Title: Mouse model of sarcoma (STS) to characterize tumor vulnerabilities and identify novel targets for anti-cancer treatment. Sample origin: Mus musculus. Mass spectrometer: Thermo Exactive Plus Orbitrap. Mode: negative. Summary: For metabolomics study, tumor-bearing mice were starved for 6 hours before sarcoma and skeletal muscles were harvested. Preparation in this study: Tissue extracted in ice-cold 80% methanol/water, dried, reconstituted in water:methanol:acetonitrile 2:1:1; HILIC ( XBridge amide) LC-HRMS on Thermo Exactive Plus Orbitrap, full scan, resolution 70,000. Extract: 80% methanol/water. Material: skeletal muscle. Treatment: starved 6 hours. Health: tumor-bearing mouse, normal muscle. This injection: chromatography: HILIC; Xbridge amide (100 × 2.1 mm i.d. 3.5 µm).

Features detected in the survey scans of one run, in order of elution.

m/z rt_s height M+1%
281.099 211 1.5e4 -
733.552 211 1.4e4 -
279.135 211 1.4e4 -
128.030 212 8.1e4 -
165.019 212 1.9e4 -
138.020 212 1.7e4 -
345.023 212 1.5e4 -
242.034 212 1.4e4 -
114.020 214 1.3e4 -
212.023 215 2.0e5 5
146.082 215 8.8e4 -
325.079 215 5.2e4 -
218.114 215 4.0e4 -
280.068 215 3.5e4 -
327.057 215 1.8e4 -
416.023 215 1.8e4 -
132.030 215 1.8e4 -
786.512 216 3.5e5 47
888.581 216 3.5e5 55
211.001 216 3.5e5 10
85.030 216 3.0e5 -
116.035 216 2.3e5 -
145.014 216 2.1e5 8
88.041 216 2.1e5 -
165.005 216 1.9e5 4
217.083 216 1.9e5 9
187.072 216 1.8e5 8
83.014 216 1.6e5 -
290.020 216 1.5e5 5
251.104 216 1.4e5 11
328.046 216 1.4e5 16
147.066 216 1.4e5 -
152.986 216 1.2e5 -
199.038 216 1.2e5 -
159.030 216 1.1e5 -
287.052 216 1.1e5 13
305.045 216 1.1e5 13
139.026 216 1.1e5 -
190.036 216 1.1e5 -
273.042 216 1.1e5 -
